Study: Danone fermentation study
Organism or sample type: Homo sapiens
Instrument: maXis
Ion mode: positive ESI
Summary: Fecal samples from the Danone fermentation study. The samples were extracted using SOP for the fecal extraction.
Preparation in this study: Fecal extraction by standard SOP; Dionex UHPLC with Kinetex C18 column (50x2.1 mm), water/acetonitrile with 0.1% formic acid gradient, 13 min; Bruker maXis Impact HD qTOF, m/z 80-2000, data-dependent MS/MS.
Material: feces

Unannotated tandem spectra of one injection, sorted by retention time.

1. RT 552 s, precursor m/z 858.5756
| m/z | rel. int. |
|---|---|
| 81.031 | 351 |
| 99.082 | 268 |
| 115.074 | 258 |
| 117.091 | 634 |
| 175.134 | 397 |
| 215.143 | 334 |
| 233.174 | 380 |
| 244.165 | 338 |
| 273.185 | 256 |
| 302.206 | 387 |
| 389.255 | 373 |
| 447.293 | 373 |
| 505.336 | 341 |
| 621.417 | 522 |
| 679.458 | 360 |
| 737.496 | 309 |
| 795.549 | 283 |
| 858.577 | 999 |

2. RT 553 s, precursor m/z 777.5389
| m/z | rel. int. |
|---|---|
| 81.031 | 52 |
| 87.042 | 78 |
| 117.090 | 125 |
| 157.124 | 80 |
| 233.178 | 52 |
| 256.160 | 47 |
| 258.163 | 92 |
| 264.182 | 63 |
| 286.859 | 56 |
| 291.213 | 70 |
| 355.070 | 48 |
| 359.768 | 45 |
| 545.376 | 66 |
| 693.993 | 52 |
| 774.572 | 57 |
| 775.065 | 111 |
| 775.562 | 288 |
| 777.537 | 999 |

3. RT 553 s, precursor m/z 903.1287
| m/z | rel. int. |
|---|---|
| 115.077 | 54 |
| 117.092 | 53 |
| 175.134 | 69 |
| 313.192 | 49 |
| 337.108 | 52 |
| 735.452 | 50 |
| 735.500 | 47 |
| 892.136 | 44 |
| 899.270 | 53 |
| 899.610 | 85 |
| 899.689 | 81 |
| 899.934 | 42 |
| 900.150 | 135 |
| 900.652 | 129 |
| 901.121 | 55 |
| 901.169 | 51 |
| 901.620 | 230 |
| 903.126 | 999 |

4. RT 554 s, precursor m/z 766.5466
| m/z | rel. int. |
|---|---|
| 87.044 | 86 |
| 99.079 | 63 |
| 115.077 | 100 |
| 157.123 | 110 |
| 158.127 | 65 |
| 175.133 | 62 |
| 206.143 | 133 |
| 235.159 | 59 |
| 762.517 | 119 |
| 763.018 | 273 |
| 763.203 | 60 |
| 763.514 | 337 |
| 763.858 | 99 |
| 764.021 | 111 |
| 764.196 | 770 |
| 764.432 | 79 |
| 764.531 | 999 |
| 764.865 | 488 |

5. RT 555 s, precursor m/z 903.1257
| m/z | rel. int. |
|---|---|
| 117.091 | 33 |
| 131.037 | 30 |
| 233.171 | 48 |
| 244.171 | 25 |
| 447.289 | 24 |
| 563.375 | 20 |
| 587.554 | 17 |
| 621.438 | 26 |
| 891.636 | 20 |
| 899.607 | 26 |
| 899.679 | 21 |
| 900.148 | 142 |
| 900.652 | 154 |
| 901.160 | 64 |
| 901.220 | 23 |
| 901.522 | 21 |
| 901.618 | 165 |
| 903.124 | 999 |

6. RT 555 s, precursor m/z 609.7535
| m/z | rel. int. |
|---|---|
| 81.031 | 72 |
| 87.046 | 62 |
| 97.070 | 55 |
| 115.074 | 76 |
| 117.092 | 204 |
| 197.115 | 56 |
| 233.169 | 68 |
| 244.162 | 125 |
| 247.826 | 60 |
| 302.704 | 53 |
| 313.203 | 65 |
| 324.267 | 49 |
| 430.280 | 49 |
| 438.291 | 73 |
| 607.407 | 66 |
| 607.630 | 59 |
| 607.750 | 72 |
| 609.747 | 999 |

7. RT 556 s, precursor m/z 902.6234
| m/z | rel. int. |
|---|---|
| 99.082 | 17 |
| 117.091 | 25 |
| 175.135 | 24 |
| 291.213 | 19 |
| 337.106 | 25 |
| 389.255 | 16 |
| 447.298 | 19 |
| 563.376 | 22 |
| 737.490 | 18 |
| 795.545 | 16 |
| 853.604 | 17 |
| 899.128 | 20 |
| 899.609 | 28 |
| 899.695 | 19 |
| 899.939 | 18 |
| 900.146 | 225 |
| 900.650 | 212 |
| 902.625 | 999 |

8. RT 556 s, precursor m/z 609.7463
| m/z | rel. int. |
|---|---|
| 87.038 | 34 |
| 115.077 | 53 |
| 117.092 | 38 |
| 133.062 | 34 |
| 185.113 | 34 |
| 186.125 | 43 |
| 244.171 | 52 |
| 273.187 | 64 |
| 313.216 | 48 |
| 325.227 | 49 |
| 333.241 | 36 |
| 342.723 | 40 |
| 389.250 | 50 |
| 438.793 | 62 |
| 447.288 | 51 |
| 487.312 | 40 |
| 566.673 | 41 |
| 609.749 | 999 |

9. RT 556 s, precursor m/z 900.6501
| m/z | rel. int. |
|---|---|
| 99.079 | 149 |
| 115.074 | 203 |
| 117.088 | 341 |
| 157.103 | 175 |
| 233.172 | 147 |
| 313.205 | 152 |
| 505.330 | 275 |
| 563.379 | 156 |
| 621.433 | 238 |
| 679.467 | 182 |
| 680.457 | 175 |
| 737.500 | 198 |
| 795.538 | 222 |
| 841.586 | 173 |
| 853.578 | 210 |
| 898.174 | 177 |
| 899.136 | 336 |
| 900.649 | 999 |

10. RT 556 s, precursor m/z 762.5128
| m/z | rel. int. |
|---|---|
| 99.080 | 129 |
| 101.098 | 103 |
| 117.088 | 115 |
| 157.122 | 411 |
| 158.124 | 63 |
| 175.131 | 90 |
| 215.161 | 78 |
| 264.172 | 67 |
| 293.205 | 82 |
| 363.930 | 82 |
| 429.262 | 64 |
| 447.282 | 90 |
| 467.309 | 146 |
| 739.536 | 66 |
| 740.005 | 136 |
| 760.030 | 234 |
| 760.550 | 145 |
| 762.516 | 999 |

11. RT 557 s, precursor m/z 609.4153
| m/z | rel. int. |
|---|---|
| 81.030 | 39 |
| 117.089 | 42 |
| 118.097 | 24 |
| 157.121 | 22 |
| 211.094 | 30 |
| 215.143 | 37 |
| 247.830 | 40 |
| 351.723 | 29 |
| 389.247 | 25 |
| 437.209 | 21 |
| 438.284 | 33 |
| 439.104 | 20 |
| 447.280 | 22 |
| 495.326 | 26 |
| 505.331 | 23 |
| 602.761 | 38 |
| 607.382 | 21 |
| 609.413 | 999 |

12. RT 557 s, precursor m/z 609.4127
| m/z | rel. int. |
|---|---|
| 81.031 | 50 |
| 117.090 | 62 |
| 175.134 | 39 |
| 186.126 | 65 |
| 215.141 | 47 |
| 233.178 | 32 |
| 247.832 | 74 |
| 267.179 | 37 |
| 267.846 | 26 |
| 273.184 | 28 |
| 286.865 | 28 |
| 305.869 | 48 |
| 306.208 | 23 |
| 371.242 | 22 |
| 447.295 | 30 |
| 602.086 | 31 |
| 604.000 | 23 |
| 609.415 | 999 |

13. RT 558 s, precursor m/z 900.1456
| m/z | rel. int. |
|---|---|
| 99.083 | 93 |
| 115.071 | 127 |
| 117.091 | 326 |
| 175.134 | 243 |
| 186.126 | 93 |
| 233.172 | 103 |
| 447.295 | 153 |
| 505.339 | 160 |
| 563.374 | 265 |
| 621.427 | 217 |
| 679.458 | 352 |
| 737.504 | 286 |
| 795.546 | 163 |
| 796.548 | 86 |
| 841.583 | 126 |
| 841.910 | 154 |
| 898.174 | 107 |
| 900.154 | 999 |

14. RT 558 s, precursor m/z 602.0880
| m/z | rel. int. |
|---|---|
| 81.030 | 480 |
| 101.094 | 415 |
| 115.072 | 366 |
| 117.091 | 999 |
| 175.138 | 406 |
| 186.124 | 786 |
| 215.149 | 386 |
| 233.171 | 455 |
| 244.164 | 430 |
| 247.829 | 712 |
| 267.181 | 356 |
| 273.185 | 420 |
| 286.860 | 376 |
| 302.209 | 495 |
| 389.256 | 564 |
| 409.274 | 569 |
| 447.298 | 445 |
| 467.316 | 356 |

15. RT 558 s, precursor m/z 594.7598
| m/z | rel. int. |
|---|---|
| 81.031 | 372 |
| 99.079 | 276 |
| 108.086 | 260 |
| 115.078 | 213 |
| 117.093 | 999 |
| 157.122 | 298 |
| 166.127 | 390 |
| 175.133 | 566 |
| 195.151 | 199 |
| 204.156 | 213 |
| 215.147 | 404 |
| 233.176 | 489 |
| 244.170 | 234 |
| 273.193 | 242 |
| 302.218 | 234 |
| 310.314 | 438 |
| 311.320 | 213 |
| 389.254 | 189 |

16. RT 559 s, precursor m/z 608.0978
| m/z | rel. int. |
|---|---|
| 81.031 | 441 |
| 99.080 | 819 |
| 101.074 | 430 |
| 117.091 | 807 |
| 175.132 | 831 |
| 186.124 | 801 |
| 244.165 | 430 |
| 247.831 | 453 |
| 267.181 | 999 |
| 273.191 | 430 |
| 286.856 | 436 |
| 389.254 | 621 |
| 409.257 | 378 |
| 447.292 | 482 |
| 496.338 | 656 |
| 563.380 | 662 |
| 605.376 | 389 |
| 606.479 | 441 |

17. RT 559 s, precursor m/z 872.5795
| m/z | rel. int. |
|---|---|
| 87.043 | 143 |
| 99.080 | 39 |
| 115.074 | 29 |
| 117.090 | 25 |
| 200.121 | 25 |
| 207.122 | 28 |
| 229.146 | 26 |
| 258.165 | 47 |
| 319.217 | 21 |
| 711.662 | 28 |
| 849.577 | 72 |
| 850.078 | 74 |
| 850.586 | 34 |
| 868.633 | 25 |
| 870.008 | 28 |
| 870.103 | 297 |
| 870.602 | 246 |
| 872.579 | 999 |

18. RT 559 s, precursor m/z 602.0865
| m/z | rel. int. |
|---|---|
| 81.030 | 808 |
| 99.079 | 466 |
| 117.092 | 999 |
| 215.151 | 418 |
| 228.816 | 539 |
| 233.179 | 470 |
| 247.830 | 421 |
| 248.165 | 456 |
| 273.184 | 421 |
| 302.209 | 418 |
| 331.213 | 407 |
| 408.258 | 303 |
| 409.270 | 634 |
| 438.295 | 442 |
| 447.307 | 668 |
| 467.315 | 505 |
| 496.836 | 317 |
| 599.400 | 313 |

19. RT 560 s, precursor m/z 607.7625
| m/z | rel. int. |
|---|---|
| 81.033 | 320 |
| 115.077 | 298 |
| 117.091 | 485 |
| 175.134 | 690 |
| 186.124 | 999 |
| 244.165 | 615 |
| 247.833 | 762 |
| 248.164 | 237 |
| 267.180 | 402 |
| 273.191 | 259 |
| 305.875 | 413 |
| 371.226 | 266 |
| 389.255 | 251 |
| 445.286 | 270 |
| 447.294 | 377 |
| 505.337 | 737 |
| 564.382 | 305 |
| 605.431 | 370 |

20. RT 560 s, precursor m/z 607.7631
| m/z | rel. int. |
|---|---|
| 81.032 | 999 |
| 117.090 | 638 |
| 175.132 | 749 |
| 248.165 | 351 |
| 273.188 | 495 |
| 286.862 | 370 |
| 305.868 | 426 |
| 313.197 | 328 |
| 325.213 | 398 |
| 371.237 | 328 |
| 380.249 | 379 |
| 447.293 | 532 |
| 467.304 | 338 |
| 467.814 | 467 |
| 496.323 | 365 |
| 503.324 | 328 |
| 554.358 | 356 |
| 604.392 | 338 |

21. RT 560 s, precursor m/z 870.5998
| m/z | rel. int. |
|---|---|
| 87.044 | 863 |
| 99.079 | 120 |
| 117.093 | 136 |
| 145.084 | 128 |
| 165.110 | 112 |
| 203.130 | 262 |
| 215.147 | 138 |
| 341.188 | 122 |
| 365.139 | 128 |
| 417.252 | 120 |
| 820.560 | 120 |
| 849.574 | 499 |
| 850.077 | 618 |
| 850.571 | 248 |
| 851.076 | 212 |
| 867.622 | 162 |
| 868.142 | 314 |
| 870.601 | 999 |

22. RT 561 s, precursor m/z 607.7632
| m/z | rel. int. |
|---|---|
| 81.033 | 365 |
| 117.093 | 872 |
| 157.104 | 386 |
| 186.122 | 365 |
| 228.819 | 370 |
| 247.828 | 951 |
| 248.166 | 418 |
| 267.179 | 946 |
| 282.280 | 455 |
| 305.867 | 301 |
| 331.213 | 455 |
| 389.254 | 645 |
| 409.259 | 449 |
| 447.294 | 592 |
| 467.307 | 460 |
| 505.337 | 999 |
| 563.383 | 967 |
| 605.406 | 317 |

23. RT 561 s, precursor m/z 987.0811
| m/z | rel. int. |
|---|---|
| 190.908 | 30 |
| 338.105 | 22 |
| 445.276 | 23 |
| 563.381 | 21 |
| 659.466 | 25 |
| 851.843 | 23 |
| 901.617 | 53 |
| 902.114 | 60 |
| 902.468 | 46 |
| 902.625 | 999 |
| 903.126 | 604 |
| 903.522 | 23 |
| 903.628 | 444 |
| 904.134 | 188 |
| 904.633 | 63 |
| 954.419 | 21 |
| 983.154 | 26 |
| 984.447 | 22 |

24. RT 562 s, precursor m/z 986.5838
| m/z | rel. int. |
|---|---|
| 628.488 | 32 |
| 901.612 | 90 |
| 902.117 | 37 |
| 902.426 | 31 |
| 902.624 | 999 |
| 902.980 | 30 |
| 903.127 | 833 |
| 903.282 | 33 |
| 903.467 | 30 |
| 903.532 | 50 |
| 903.632 | 561 |
| 904.074 | 32 |
| 904.135 | 147 |
| 904.555 | 35 |
| 904.641 | 64 |
| 906.071 | 37 |
| 983.151 | 39 |
| 983.620 | 31 |

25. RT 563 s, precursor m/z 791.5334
| m/z | rel. int. |
|---|---|
| 190.905 | 170 |
| 227.197 | 147 |
| 280.166 | 81 |
| 285.819 | 69 |
| 337.106 | 133 |
| 371.241 | 85 |
| 445.235 | 121 |
| 747.487 | 186 |
| 748.005 | 79 |
| 768.514 | 85 |
| 787.508 | 85 |
| 787.574 | 115 |
| 788.048 | 111 |
| 788.508 | 75 |
| 788.570 | 71 |
| 789.056 | 113 |
| 789.549 | 391 |
| 791.534 | 999 |

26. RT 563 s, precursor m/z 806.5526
| m/z | rel. int. |
|---|---|
| 87.044 | 179 |
| 117.091 | 119 |
| 119.087 | 168 |
| 157.122 | 116 |
| 203.126 | 174 |
| 303.181 | 116 |
| 337.106 | 141 |
| 343.234 | 108 |
| 386.778 | 105 |
| 466.314 | 132 |
| 481.294 | 113 |
| 802.536 | 276 |
| 802.613 | 212 |
| 803.201 | 144 |
| 803.634 | 174 |
| 804.083 | 199 |
| 804.574 | 199 |
| 806.553 | 999 |

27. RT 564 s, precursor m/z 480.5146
| m/z | rel. int. |
|---|---|
| 107.083 | 34 |
| 185.085 | 41 |
| 213.090 | 40 |
| 214.946 | 41 |
| 228.229 | 36 |
| 229.244 | 55 |
| 256.267 | 119 |
| 257.263 | 83 |
| 283.176 | 69 |
| 310.293 | 29 |
| 316.037 | 45 |
| 329.143 | 48 |
| 338.110 | 34 |
| 341.275 | 40 |
| 443.004 | 58 |
| 465.364 | 34 |
| 478.527 | 38 |
| 480.518 | 999 |

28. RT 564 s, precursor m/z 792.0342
| m/z | rel. int. |
|---|---|
| 99.082 | 155 |
| 117.093 | 113 |
| 157.122 | 278 |
| 187.039 | 78 |
| 190.902 | 179 |
| 206.140 | 64 |
| 233.174 | 66 |
| 235.157 | 78 |
| 264.181 | 88 |
| 313.203 | 92 |
| 659.440 | 63 |
| 747.477 | 67 |
| 768.529 | 127 |
| 789.054 | 135 |
| 789.382 | 98 |
| 789.557 | 183 |
| 790.053 | 114 |
| 792.033 | 999 |

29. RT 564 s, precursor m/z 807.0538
| m/z | rel. int. |
|---|---|
| 87.050 | 128 |
| 99.081 | 123 |
| 101.100 | 68 |
| 137.107 | 76 |
| 216.166 | 72 |
| 233.177 | 76 |
| 261.996 | 66 |
| 265.197 | 72 |
| 337.103 | 102 |
| 469.274 | 66 |
| 802.529 | 79 |
| 803.492 | 88 |
| 803.562 | 137 |
| 804.071 | 217 |
| 804.580 | 169 |
| 805.086 | 82 |
| 805.533 | 239 |
| 807.053 | 999 |

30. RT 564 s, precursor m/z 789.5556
| m/z | rel. int. |
|---|---|
| 87.043 | 439 |
| 115.075 | 492 |
| 117.090 | 627 |
| 157.124 | 348 |
| 175.134 | 381 |
| 190.906 | 454 |
| 203.124 | 343 |
| 293.199 | 265 |
| 337.113 | 256 |
| 417.248 | 285 |
| 445.237 | 256 |
| 619.379 | 227 |
| 768.540 | 328 |
| 785.525 | 526 |
| 786.019 | 999 |
| 786.543 | 898 |
| 787.039 | 434 |
| 787.533 | 444 |

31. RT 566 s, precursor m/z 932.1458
| m/z | rel. int. |
|---|---|
| 87.044 | 43 |
| 118.095 | 43 |
| 175.135 | 51 |
| 233.176 | 41 |
| 273.185 | 48 |
| 337.102 | 74 |
| 505.327 | 39 |
| 563.382 | 53 |
| 621.422 | 39 |
| 680.478 | 39 |
| 879.592 | 40 |
| 928.167 | 43 |
| 928.656 | 54 |
| 929.166 | 185 |
| 929.669 | 136 |
| 930.172 | 108 |
| 930.645 | 274 |
| 932.148 | 999 |

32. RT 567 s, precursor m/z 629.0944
| m/z | rel. int. |
|---|---|
| 81.034 | 67 |
| 101.097 | 48 |
| 157.121 | 73 |
| 175.134 | 69 |
| 190.901 | 122 |
| 215.142 | 46 |
| 228.819 | 55 |
| 244.168 | 72 |
| 247.172 | 48 |
| 255.160 | 55 |
| 273.188 | 73 |
| 286.870 | 50 |
| 369.253 | 47 |
| 429.285 | 45 |
| 563.382 | 47 |
| 621.409 | 42 |
| 627.443 | 77 |
| 629.096 | 999 |

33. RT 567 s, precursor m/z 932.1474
| m/z | rel. int. |
|---|---|
| 81.032 | 24 |
| 117.090 | 28 |
| 186.129 | 24 |
| 215.145 | 25 |
| 233.182 | 35 |
| 505.341 | 35 |
| 621.414 | 26 |
| 679.459 | 33 |
| 737.498 | 25 |
| 795.551 | 24 |
| 928.150 | 41 |
| 928.641 | 22 |
| 928.686 | 37 |
| 929.167 | 176 |
| 929.664 | 199 |
| 930.171 | 85 |
| 930.641 | 238 |
| 932.148 | 999 |

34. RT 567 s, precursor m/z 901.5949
| m/z | rel. int. |
|---|---|
| 87.044 | 159 |
| 99.082 | 51 |
| 117.098 | 46 |
| 145.085 | 38 |
| 203.131 | 64 |
| 233.177 | 31 |
| 621.424 | 50 |
| 679.453 | 32 |
| 814.556 | 33 |
| 841.928 | 49 |
| 842.251 | 32 |
| 878.591 | 77 |
| 879.098 | 74 |
| 879.600 | 73 |
| 898.741 | 34 |
| 899.121 | 202 |
| 899.626 | 267 |
| 901.599 | 999 |

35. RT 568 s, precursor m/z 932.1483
| m/z | rel. int. |
|---|---|
| 87.042 | 19 |
| 99.080 | 26 |
| 117.091 | 44 |
| 186.127 | 35 |
| 233.177 | 18 |
| 447.287 | 19 |
| 621.420 | 20 |
| 622.428 | 22 |
| 679.455 | 26 |
| 795.557 | 18 |
| 853.581 | 19 |
| 928.666 | 32 |
| 929.080 | 21 |
| 929.171 | 157 |
| 929.670 | 157 |
| 930.170 | 74 |
| 930.633 | 190 |
| 932.147 | 999 |

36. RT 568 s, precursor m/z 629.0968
| m/z | rel. int. |
|---|---|
| 117.088 | 88 |
| 175.134 | 89 |
| 186.123 | 48 |
| 190.903 | 95 |
| 215.142 | 69 |
| 233.176 | 95 |
| 244.160 | 42 |
| 247.830 | 82 |
| 267.182 | 60 |
| 389.247 | 52 |
| 438.291 | 45 |
| 445.291 | 50 |
| 447.297 | 42 |
| 561.364 | 48 |
| 583.911 | 42 |
| 626.397 | 44 |
| 627.403 | 44 |
| 629.097 | 999 |

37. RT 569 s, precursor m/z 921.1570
| m/z | rel. int. |
|---|---|
| 99.079 | 461 |
| 101.096 | 547 |
| 117.091 | 999 |
| 175.132 | 352 |
| 215.148 | 511 |
| 233.176 | 382 |
| 244.167 | 810 |
| 273.190 | 373 |
| 302.209 | 486 |
| 331.219 | 431 |
| 447.296 | 343 |
| 565.958 | 375 |
| 679.461 | 379 |
| 789.990 | 509 |
| 795.546 | 350 |
| 916.624 | 533 |
| 917.125 | 733 |
| 917.631 | 425 |

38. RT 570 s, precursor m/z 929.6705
| m/z | rel. int. |
|---|---|
| 117.089 | 135 |
| 175.133 | 141 |
| 233.174 | 71 |
| 389.252 | 128 |
| 447.292 | 134 |
| 505.345 | 106 |
| 563.378 | 216 |
| 621.418 | 180 |
| 679.461 | 145 |
| 737.502 | 195 |
| 738.510 | 87 |
| 795.544 | 162 |
| 853.588 | 74 |
| 926.683 | 83 |
| 927.184 | 94 |
| 928.135 | 110 |
| 928.169 | 114 |
| 929.670 | 999 |

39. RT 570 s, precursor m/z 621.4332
| m/z | rel. int. |
|---|---|
| 81.031 | 317 |
| 99.082 | 241 |
| 115.073 | 295 |
| 117.091 | 764 |
| 175.131 | 299 |
| 215.150 | 483 |
| 233.178 | 231 |
| 244.168 | 223 |
| 247.832 | 371 |
| 248.164 | 279 |
| 273.183 | 215 |
| 331.226 | 313 |
| 389.252 | 239 |
| 447.290 | 379 |
| 505.330 | 275 |
| 619.082 | 233 |
| 619.364 | 999 |
| 619.415 | 453 |

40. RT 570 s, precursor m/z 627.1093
| m/z | rel. int. |
|---|---|
| 117.090 | 449 |
| 175.132 | 712 |
| 186.127 | 768 |
| 190.900 | 602 |
| 215.145 | 619 |
| 233.171 | 396 |
| 247.830 | 425 |
| 267.181 | 999 |
| 305.869 | 558 |
| 313.199 | 437 |
| 331.214 | 409 |
| 409.267 | 409 |
| 447.295 | 639 |
| 554.366 | 437 |
| 563.378 | 744 |
| 621.423 | 627 |
| 621.764 | 469 |
| 627.116 | 469 |

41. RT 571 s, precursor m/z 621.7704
| m/z | rel. int. |
|---|---|
| 81.030 | 427 |
| 117.091 | 487 |
| 175.132 | 469 |
| 186.123 | 317 |
| 244.169 | 273 |
| 247.833 | 321 |
| 273.169 | 257 |
| 302.210 | 383 |
| 331.207 | 268 |
| 389.249 | 337 |
| 409.271 | 250 |
| 447.294 | 368 |
| 467.311 | 372 |
| 496.328 | 281 |
| 563.375 | 343 |
| 618.749 | 361 |
| 619.074 | 303 |
| 619.367 | 999 |

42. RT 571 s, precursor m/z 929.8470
| m/z | rel. int. |
|---|---|
| 99.099 | 81 |
| 117.113 | 105 |
| 175.165 | 67 |
| 389.326 | 103 |
| 447.376 | 92 |
| 505.433 | 118 |
| 563.488 | 124 |
| 621.539 | 94 |
| 622.543 | 68 |
| 679.593 | 95 |
| 680.591 | 76 |
| 737.634 | 71 |
| 853.750 | 98 |
| 926.865 | 82 |
| 927.369 | 108 |
| 927.868 | 61 |
| 928.328 | 76 |
| 929.845 | 999 |

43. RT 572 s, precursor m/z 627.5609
| m/z | rel. int. |
|---|---|
| 81.047 | 403 |
| 87.059 | 403 |
| 117.113 | 843 |
| 175.163 | 451 |
| 186.162 | 821 |
| 247.878 | 710 |
| 267.229 | 684 |
| 273.237 | 448 |
| 305.931 | 385 |
| 351.286 | 403 |
| 389.322 | 670 |
| 438.371 | 470 |
| 447.370 | 992 |
| 505.431 | 884 |
| 563.480 | 999 |
| 621.537 | 843 |
| 622.547 | 422 |
| 627.566 | 374 |

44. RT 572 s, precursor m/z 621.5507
| m/z | rel. int. |
|---|---|
| 81.046 | 360 |
| 99.099 | 316 |
| 101.115 | 348 |
| 117.112 | 739 |
| 175.166 | 395 |
| 215.186 | 487 |
| 233.218 | 323 |
| 244.212 | 341 |
| 247.878 | 747 |
| 267.228 | 475 |
| 273.240 | 521 |
| 380.317 | 325 |
| 389.322 | 404 |
| 438.365 | 438 |
| 447.378 | 609 |
| 563.482 | 399 |
| 618.860 | 381 |
| 619.481 | 999 |

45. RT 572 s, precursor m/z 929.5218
| m/z | rel. int. |
|---|---|
| 99.118 | 64 |
| 117.134 | 75 |
| 175.201 | 87 |
| 233.263 | 60 |
| 389.401 | 76 |
| 447.462 | 86 |
| 505.524 | 140 |
| 563.588 | 93 |
| 621.654 | 128 |
| 679.710 | 105 |
| 737.778 | 110 |
| 793.821 | 54 |
| 795.854 | 119 |
| 853.907 | 109 |
| 911.971 | 65 |
| 927.042 | 74 |
| 927.541 | 128 |
| 929.523 | 999 |

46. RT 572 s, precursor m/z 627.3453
| m/z | rel. int. |
|---|---|
| 99.118 | 343 |
| 117.135 | 665 |
| 175.201 | 331 |
| 215.228 | 480 |
| 228.903 | 308 |
| 244.761 | 315 |
| 247.926 | 490 |
| 267.279 | 443 |
| 273.294 | 341 |
| 302.323 | 308 |
| 325.675 | 358 |
| 371.385 | 305 |
| 380.395 | 341 |
| 389.400 | 999 |
| 438.450 | 327 |
| 447.465 | 601 |
| 467.487 | 312 |
| 621.653 | 492 |

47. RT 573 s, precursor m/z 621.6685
| m/z | rel. int. |
|---|---|
| 81.063 | 340 |
| 99.117 | 361 |
| 115.120 | 363 |
| 117.134 | 732 |
| 175.199 | 593 |
| 215.229 | 543 |
| 233.263 | 412 |
| 244.257 | 492 |
| 247.923 | 829 |
| 302.324 | 392 |
| 389.401 | 378 |
| 409.421 | 392 |
| 438.456 | 445 |
| 447.459 | 402 |
| 496.520 | 443 |
| 505.521 | 560 |
| 618.979 | 400 |
| 619.604 | 999 |

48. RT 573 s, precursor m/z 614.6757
| m/z | rel. int. |
|---|---|
| 87.076 | 271 |
| 108.127 | 999 |
| 117.135 | 780 |
| 137.162 | 343 |
| 166.191 | 584 |
| 175.201 | 571 |
| 186.197 | 333 |
| 195.223 | 568 |
| 196.221 | 274 |
| 215.231 | 415 |
| 233.265 | 689 |
| 273.294 | 317 |
| 389.396 | 522 |
| 447.463 | 297 |
| 505.528 | 346 |
| 611.625 | 274 |
| 612.122 | 411 |
| 612.649 | 480 |

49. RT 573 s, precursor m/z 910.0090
| m/z | rel. int. |
|---|---|
| 81.063 | 178 |
| 87.078 | 441 |
| 99.117 | 250 |
| 101.135 | 458 |
| 108.128 | 289 |
| 115.120 | 411 |
| 117.134 | 944 |
| 157.182 | 500 |
| 175.200 | 999 |
| 204.234 | 250 |
| 215.251 | 214 |
| 233.265 | 876 |
| 262.296 | 386 |
| 262.795 | 163 |
| 291.332 | 537 |
| 291.827 | 176 |
| 320.361 | 178 |
| 349.395 | 255 |

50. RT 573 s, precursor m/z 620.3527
| m/z | rel. int. |
|---|---|
| 81.062 | 680 |
| 99.118 | 783 |
| 115.119 | 391 |
| 117.136 | 815 |
| 175.199 | 617 |
| 186.197 | 663 |
| 215.226 | 523 |
| 228.906 | 406 |
| 247.930 | 497 |
| 267.282 | 476 |
| 273.294 | 450 |
| 380.389 | 532 |
| 389.395 | 593 |
| 390.400 | 371 |
| 409.417 | 999 |
| 447.464 | 914 |
| 467.488 | 538 |
| 496.505 | 421 |

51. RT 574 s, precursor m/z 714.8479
| m/z | rel. int. |
|---|---|
| 87.076 | 151 |
| 194.188 | 72 |
| 215.258 | 95 |
| 244.981 | 90 |
| 318.327 | 100 |
| 321.379 | 172 |
| 339.398 | 285 |
| 340.397 | 97 |
| 365.273 | 72 |
| 414.459 | 999 |
| 415.458 | 176 |
| 711.756 | 104 |
| 711.796 | 109 |
| 712.088 | 76 |
| 712.429 | 195 |
| 712.815 | 155 |
| 713.148 | 97 |
| 713.244 | 90 |

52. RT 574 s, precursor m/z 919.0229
| m/z | rel. int. |
|---|---|
| 99.118 | 507 |
| 117.135 | 813 |
| 175.200 | 999 |
| 244.260 | 619 |
| 273.293 | 808 |
| 302.325 | 494 |
| 331.352 | 498 |
| 360.388 | 464 |
| 389.403 | 671 |
| 447.464 | 640 |
| 505.531 | 595 |
| 563.594 | 794 |
| 679.719 | 681 |
| 737.782 | 798 |
| 795.847 | 482 |
| 911.967 | 480 |
| 916.969 | 857 |
| 917.470 | 994 |

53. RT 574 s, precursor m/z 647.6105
| m/z | rel. int. |
|---|---|
| 79.095 | 23 |
| 103.116 | 20 |
| 108.133 | 27 |
| 117.134 | 52 |
| 144.134 | 18 |
| 160.179 | 17 |
| 190.976 | 22 |
| 206.218 | 20 |
| 317.984 | 19 |
| 337.233 | 999 |
| 338.234 | 60 |
| 492.854 | 20 |
| 629.358 | 19 |
| 644.018 | 18 |
| 644.668 | 29 |
| 645.668 | 21 |
| 645.755 | 21 |
| 647.608 | 640 |

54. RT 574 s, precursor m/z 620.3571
| m/z | rel. int. |
|---|---|
| 81.063 | 420 |
| 99.117 | 368 |
| 117.136 | 822 |
| 175.199 | 386 |
| 215.228 | 597 |
| 228.903 | 383 |
| 233.262 | 370 |
| 247.924 | 999 |
| 248.260 | 456 |
| 267.278 | 613 |
| 273.289 | 558 |
| 331.339 | 433 |
| 389.398 | 524 |
| 409.422 | 592 |
| 438.454 | 488 |
| 447.462 | 600 |
| 496.527 | 548 |
| 505.526 | 571 |

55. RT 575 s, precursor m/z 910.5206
| m/z | rel. int. |
|---|---|
| 87.078 | 528 |
| 99.119 | 592 |
| 101.132 | 440 |
| 108.127 | 210 |
| 115.120 | 322 |
| 117.136 | 999 |
| 157.185 | 213 |
| 159.197 | 322 |
| 175.199 | 902 |
| 204.236 | 364 |
| 215.246 | 267 |
| 233.263 | 701 |
| 262.297 | 386 |
| 291.328 | 510 |
| 349.388 | 373 |
| 367.400 | 182 |
| 599.660 | 213 |
| 863.901 | 346 |

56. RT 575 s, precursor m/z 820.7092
| m/z | rel. int. |
|---|---|
| 99.098 | 54 |
| 157.153 | 87 |
| 166.158 | 47 |
| 203.202 | 42 |
| 206.180 | 72 |
| 233.219 | 90 |
| 235.209 | 76 |
| 293.267 | 35 |
| 365.201 | 67 |
| 533.540 | 47 |
| 764.357 | 51 |
| 797.714 | 37 |
| 817.745 | 45 |
| 817.853 | 104 |
| 818.237 | 237 |
| 818.661 | 37 |
| 818.735 | 339 |
| 820.706 | 999 |

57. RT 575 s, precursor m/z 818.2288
| m/z | rel. int. |
|---|---|
| 99.097 | 197 |
| 117.113 | 345 |
| 157.154 | 376 |
| 337.164 | 267 |
| 417.066 | 182 |
| 438.350 | 248 |
| 555.173 | 194 |
| 773.704 | 217 |
| 797.699 | 356 |
| 798.210 | 225 |
| 814.680 | 883 |
| 814.780 | 182 |
| 815.197 | 999 |
| 815.729 | 844 |
| 815.817 | 287 |
| 816.219 | 523 |
| 816.725 | 434 |
| 818.231 | 867 |

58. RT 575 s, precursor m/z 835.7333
| m/z | rel. int. |
|---|---|
| 87.062 | 273 |
| 117.113 | 303 |
| 157.155 | 219 |
| 186.161 | 183 |
| 306.267 | 134 |
| 337.167 | 397 |
| 364.326 | 162 |
| 438.371 | 156 |
| 563.477 | 169 |
| 613.047 | 136 |
| 679.601 | 138 |
| 737.632 | 235 |
| 756.654 | 142 |
| 784.001 | 173 |
| 784.368 | 195 |
| 833.274 | 177 |
| 833.748 | 195 |
| 835.740 | 999 |

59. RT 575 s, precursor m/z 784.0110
| m/z | rel. int. |
|---|---|
| 87.059 | 88 |
| 99.099 | 106 |
| 101.113 | 88 |
| 115.103 | 90 |
| 117.112 | 185 |
| 157.150 | 85 |
| 198.161 | 99 |
| 206.178 | 110 |
| 258.210 | 86 |
| 343.260 | 81 |
| 401.053 | 92 |
| 429.360 | 86 |
| 583.509 | 110 |
| 781.370 | 243 |
| 781.694 | 284 |
| 782.022 | 221 |
| 782.352 | 237 |
| 784.018 | 999 |

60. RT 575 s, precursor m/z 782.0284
| m/z | rel. int. |
|---|---|
| 81.048 | 287 |
| 87.061 | 431 |
| 101.089 | 316 |
| 117.112 | 293 |
| 157.150 | 523 |
| 244.214 | 299 |
| 316.272 | 235 |
| 337.163 | 253 |
| 364.659 | 247 |
| 583.007 | 230 |
| 679.571 | 287 |
| 737.646 | 235 |
| 774.291 | 281 |
| 779.176 | 224 |
| 779.655 | 534 |
| 779.705 | 304 |
| 780.386 | 557 |
| 782.024 | 999 |

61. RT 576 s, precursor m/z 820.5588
| m/z | rel. int. |
|---|---|
| 101.092 | 39 |
| 157.122 | 55 |
| 206.126 | 44 |
| 264.182 | 52 |
| 273.203 | 49 |
| 337.104 | 55 |
| 533.440 | 49 |
| 764.169 | 43 |
| 764.516 | 75 |
| 764.863 | 55 |
| 776.532 | 37 |
| 816.244 | 42 |
| 816.560 | 39 |
| 817.580 | 43 |
| 817.694 | 54 |
| 818.073 | 324 |
| 818.574 | 310 |
| 820.555 | 999 |

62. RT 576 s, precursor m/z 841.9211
| m/z | rel. int. |
|---|---|
| 117.089 | 73 |
| 200.125 | 69 |
| 337.105 | 302 |
| 338.115 | 82 |
| 365.138 | 72 |
| 524.352 | 107 |
| 538.396 | 73 |
| 612.411 | 86 |
| 782.841 | 97 |
| 783.158 | 78 |
| 783.524 | 91 |
| 783.868 | 249 |
| 784.205 | 82 |
| 821.573 | 77 |
| 839.924 | 240 |
| 840.091 | 82 |
| 840.272 | 353 |
| 841.917 | 999 |

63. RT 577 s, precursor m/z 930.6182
| m/z | rel. int. |
|---|---|
| 87.043 | 198 |
| 99.080 | 66 |
| 389.251 | 88 |
| 447.293 | 72 |
| 505.334 | 71 |
| 563.385 | 70 |
| 621.419 | 112 |
| 737.499 | 90 |
| 738.503 | 80 |
| 795.544 | 65 |
| 853.575 | 50 |
| 907.611 | 86 |
| 908.127 | 63 |
| 908.631 | 54 |
| 927.189 | 67 |
| 928.144 | 280 |
| 928.647 | 310 |
| 930.621 | 999 |

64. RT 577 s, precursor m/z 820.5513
| m/z | rel. int. |
|---|---|
| 99.079 | 113 |
| 115.077 | 56 |
| 117.089 | 73 |
| 157.107 | 95 |
| 157.121 | 116 |
| 233.173 | 57 |
| 262.722 | 57 |
| 764.183 | 69 |
| 764.534 | 120 |
| 764.869 | 60 |
| 768.525 | 72 |
| 797.544 | 145 |
| 798.055 | 64 |
| 798.560 | 52 |
| 816.565 | 89 |
| 818.076 | 425 |
| 818.580 | 224 |
| 820.551 | 999 |

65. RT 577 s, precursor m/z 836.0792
| m/z | rel. int. |
|---|---|
| 99.077 | 153 |
| 117.092 | 125 |
| 175.129 | 87 |
| 244.167 | 67 |
| 264.180 | 69 |
| 313.197 | 83 |
| 337.102 | 107 |
| 364.248 | 73 |
| 409.268 | 76 |
| 583.395 | 63 |
| 641.450 | 78 |
| 783.194 | 179 |
| 783.526 | 93 |
| 783.864 | 154 |
| 833.100 | 156 |
| 833.599 | 154 |
| 834.109 | 64 |
| 836.081 | 999 |

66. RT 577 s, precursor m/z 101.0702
| m/z | rel. int. |
|---|---|
| 98.007 | 103 |
| 101.071 | 999 |

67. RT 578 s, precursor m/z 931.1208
| m/z | rel. int. |
|---|---|
| 87.044 | 114 |
| 117.090 | 75 |
| 175.133 | 32 |
| 389.255 | 49 |
| 505.331 | 63 |
| 563.384 | 32 |
| 621.413 | 40 |
| 679.467 | 47 |
| 737.502 | 44 |
| 795.540 | 44 |
| 907.623 | 61 |
| 908.103 | 48 |
| 908.615 | 61 |
| 927.187 | 36 |
| 928.142 | 294 |
| 928.640 | 326 |
| 929.160 | 569 |
| 931.123 | 999 |

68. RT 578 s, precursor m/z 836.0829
| m/z | rel. int. |
|---|---|
| 87.045 | 86 |
| 117.090 | 158 |
| 158.125 | 85 |
| 175.134 | 129 |
| 235.163 | 81 |
| 305.872 | 88 |
| 337.102 | 120 |
| 438.286 | 64 |
| 467.312 | 79 |
| 783.195 | 83 |
| 783.522 | 116 |
| 783.868 | 64 |
| 784.214 | 82 |
| 796.543 | 84 |
| 833.101 | 105 |
| 833.593 | 141 |
| 834.108 | 80 |
| 836.079 | 999 |

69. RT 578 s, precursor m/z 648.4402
| m/z | rel. int. |
|---|---|
| 101.099 | 22 |
| 117.092 | 48 |
| 157.107 | 22 |
| 175.138 | 21 |
| 176.136 | 22 |
| 186.123 | 22 |
| 267.180 | 31 |
| 287.188 | 24 |
| 291.209 | 24 |
| 302.712 | 21 |
| 322.205 | 23 |
| 337.104 | 999 |
| 338.112 | 90 |
| 380.241 | 23 |
| 587.549 | 21 |
| 646.419 | 30 |
| 646.801 | 47 |
| 648.443 | 498 |

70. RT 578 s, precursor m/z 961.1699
| m/z | rel. int. |
|---|---|
| 117.090 | 58 |
| 175.136 | 45 |
| 337.097 | 40 |
| 447.287 | 48 |
| 678.466 | 37 |
| 680.469 | 41 |
| 793.603 | 76 |
| 873.593 | 44 |
| 957.187 | 40 |
| 957.675 | 112 |
| 957.994 | 42 |
| 958.186 | 215 |
| 958.704 | 132 |
| 958.983 | 38 |
| 959.181 | 106 |
| 959.556 | 44 |
| 959.658 | 417 |
| 961.168 | 999 |

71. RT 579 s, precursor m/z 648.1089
| m/z | rel. int. |
|---|---|
| 81.030 | 57 |
| 117.096 | 36 |
| 137.111 | 23 |
| 157.107 | 54 |
| 175.137 | 24 |
| 215.144 | 26 |
| 267.180 | 57 |
| 268.854 | 26 |
| 337.104 | 999 |
| 337.159 | 22 |
| 338.105 | 129 |
| 389.250 | 44 |
| 467.311 | 24 |
| 471.142 | 27 |
| 603.416 | 31 |
| 642.491 | 28 |
| 646.421 | 35 |
| 648.106 | 690 |

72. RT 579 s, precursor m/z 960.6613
| m/z | rel. int. |
|---|---|
| 87.044 | 47 |
| 117.092 | 27 |
| 175.141 | 29 |
| 176.139 | 33 |
| 233.177 | 30 |
| 337.106 | 35 |
| 365.138 | 39 |
| 505.334 | 55 |
| 561.369 | 28 |
| 737.515 | 57 |
| 931.109 | 31 |
| 931.638 | 28 |
| 956.974 | 45 |
| 957.175 | 39 |
| 957.677 | 76 |
| 958.187 | 147 |
| 958.700 | 109 |
| 960.665 | 999 |

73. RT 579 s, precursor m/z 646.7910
| m/z | rel. int. |
|---|---|
| 81.030 | 57 |
| 115.073 | 72 |
| 117.094 | 84 |
| 175.134 | 52 |
| 186.124 | 66 |
| 215.145 | 43 |
| 233.175 | 78 |
| 247.830 | 87 |
| 286.867 | 63 |
| 302.205 | 74 |
| 305.865 | 45 |
| 337.058 | 70 |
| 337.105 | 999 |
| 380.243 | 69 |
| 389.252 | 45 |
| 447.286 | 57 |
| 629.094 | 60 |
| 632.472 | 48 |

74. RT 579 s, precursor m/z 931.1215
| m/z | rel. int. |
|---|---|
| 81.029 | 20 |
| 87.044 | 86 |
| 175.139 | 15 |
| 203.130 | 17 |
| 229.145 | 17 |
| 679.455 | 15 |
| 737.494 | 23 |
| 795.548 | 16 |
| 879.095 | 17 |
| 907.616 | 68 |
| 908.120 | 54 |
| 908.620 | 46 |
| 911.621 | 14 |
| 927.155 | 14 |
| 928.146 | 288 |
| 928.645 | 341 |
| 929.154 | 239 |
| 931.123 | 999 |
